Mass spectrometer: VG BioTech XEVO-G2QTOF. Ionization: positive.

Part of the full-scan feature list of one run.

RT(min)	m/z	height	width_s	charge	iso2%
7.10	449.106	1.5e2	4	-	-
7.10	90.511	1.3e2	2	-	-
7.10	147.118	1.3e2	1	-	-
7.10	130.008	1.1e2	1	-	-
7.10	91.505	1.4e2	5	-	-
7.10	171.995	1.1e2	2	-	-
7.10	110.522	1.1e2	1	-	-
7.11	156.992	1.2e2	6	-	-
7.11	139.990	1.9e2	3	-	-
7.11	195.992	1.3e2	4	-	-
7.11	141.984	1.2e2	5	-	-
7.12	90.502	1.5e2	9	-	-
7.12	102.034	1.4e2	5	-	-
7.12	295.224	1.2e2	4	-	-
7.12	169.974	1.8e2	3	-	-
7.12	110.015	1.2e2	5	-	-
7.12	255.158	1.1e2	3	-	-
7.15	128.949	1.9e2	5	-	-
7.15	147.115	1.4e2	3	-	-
7.15	142.123	3.5e2	6	-	-
7.15	147.931	1.8e2	4	-	-
7.15	113.016	1.3e2	3	-	-
7.16	169.979	2.1e2	4	-	-
7.16	149.132	1.4e2	3	-	-
7.16	165.981	1.3e2	2	-	-
7.16	190.955	1.1e2	2	-	-
7.17	163.039	2.8e2	5	-	-
7.17	111.519	2.3e2	2	-	-
7.17	171.146	1.4e2	3	-	-
7.17	128.955	1.0e2	4	-	-
7.17	186.982	1.0e2	1	-	-
7.17	91.504	1.1e2	2	-	-
7.17	184.982	3.1e2	4	-	-
7.17	158.004	1.4e2	3	-	-
7.18	163.035	1.7e2	2	-	-
7.18	589.193	2.6e2	3	-	-
7.18	154.990	2.2e2	2	-	-
7.18	251.197	1.1e2	2	-	-
7.19	590.218	3.0e2	1	-	-
7.19	199.169	2.4e2	6	-	-
7.19	139.986	1.9e2	2	-	-
7.19	530.185	1.3e2	2	-	-
7.19	223.989	1.5e2	2	-	-
7.19	130.046	1.3e2	2	-	-
7.19	343.229	1.4e2	2	-	-
7.21	167.140	1.2e2	2	-	-
7.21	139.989	2.6e2	4	-	-
7.21	153.123	1.4e2	1	-	-
7.21	182.962	1.0e2	1	-	-
7.22	90.505	2.7e2	2	-	-
7.22	111.521	2.6e2	9	-	-
7.22	156.990	1.6e2	4	-	-
7.22	131.533	1.5e2	3	-	-
7.22	211.164	1.6e2	2	-	-
7.22	185.152	2.1e2	2	-	-
7.22	128.953	1.5e2	1	-	-
7.22	186.977	1.5e2	2	-	-
7.22	141.985	1.1e2	2	-	-
7.23	167.144	2.4e2	2	-	-
7.23	199.987	1.5e2	3	-	-
7.23	148.056	1.4e2	3	-	-
7.24	355.101	2.0e2	1	-	-
7.24	523.212	1.8e2	3	-	-
7.24	142.123	2.4e2	3	-	-
7.24	91.503	1.8e2	6	-	-
7.24	149.929	1.2e2	3	-	-
7.25	153.128	2.2e2	5	-	-
7.25	253.215	1.3e2	2	-	-
7.25	188.955	1.1e2	3	-	-
7.25	467.249	3.1e2	2	1	-
7.25	186.955	2.3e2	1	-	-
7.25	186.982	1.7e2	2	-	-
7.25	199.174	1.6e2	1	-	-
7.26	214.250	1.5e2	4	-	-
7.26	197.151	1.3e2	1	-	-
7.26	293.216	1.1e2	1	-	-
7.26	149.933	1.6e2	1	-	-
7.26	169.978	1.5e2	5	-	-
7.26	102.032	1.1e2	3	-	-
7.26	111.516	1.1e2	2	-	-
7.26	186.988	1.0e2	1	-	-
7.26	204.140	1.2e2	1	-	-
7.27	224.165	2.0e2	1	-	-
7.27	523.202	1.3e2	2	-	-
7.27	128.950	1.1e2	4	-	-
7.27	142.125	2.0e2	2	-	-
7.28	163.042	1.8e2	2	-	-
7.28	143.123	1.1e2	3	-	-
7.28	112.519	1.8e2	5	-	-
7.28	169.975	1.6e2	5	-	-
7.29	204.135	1.8e2	3	-	-
7.29	182.963	1.2e2	3	-	-
7.29	130.047	1.1e2	5	-	-
7.32	94.045	2.1e2	3	-	-
7.32	139.988	1.8e2	5	-	-
7.32	483.237	1.8e2	3	-	-
7.32	89.506	1.6e2	3	-	-
7.32	141.984	1.4e2	3	-	-
7.32	253.218	1.1e2	3	-	-
7.32	186.979	1.0e2	4	-	-
